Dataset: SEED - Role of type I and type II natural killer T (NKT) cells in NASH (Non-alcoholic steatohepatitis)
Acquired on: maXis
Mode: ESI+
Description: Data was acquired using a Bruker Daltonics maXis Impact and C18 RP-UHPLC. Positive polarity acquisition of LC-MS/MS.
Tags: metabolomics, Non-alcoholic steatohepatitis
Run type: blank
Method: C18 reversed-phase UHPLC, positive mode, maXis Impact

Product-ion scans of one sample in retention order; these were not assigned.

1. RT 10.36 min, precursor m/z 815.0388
87.045 16
203.126 4
791.540 3
812.558 3
815.039 100

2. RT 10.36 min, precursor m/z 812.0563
87.045 100
203.129 64
791.540 27
792.573 14
812.061 17

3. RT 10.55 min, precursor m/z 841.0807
81.031 29
87.044 100
145.090 23
203.132 29
226.949 21
496.326 27

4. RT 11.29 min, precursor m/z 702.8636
90.976 10
158.965 19
216.924 6
226.951 100
227.958 7
230.988 7
294.938 8
362.926 9
430.915 5
699.468 8
700.792 6
701.120 5

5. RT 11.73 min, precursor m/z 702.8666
90.979 14
158.963 29
162.998 7
226.951 100
294.942 7
298.975 12
355.068 6
362.931 8
699.451 7
700.786 6
701.134 5

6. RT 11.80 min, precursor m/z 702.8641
90.977 6
158.964 38
162.996 6
226.951 100
230.984 6
243.944 5
294.939 10
362.926 15
699.473 5

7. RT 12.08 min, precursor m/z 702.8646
87.045 8
90.977 12
158.965 30
226.952 100
227.954 6
294.936 6
298.973 6
362.932 7
452.802 5
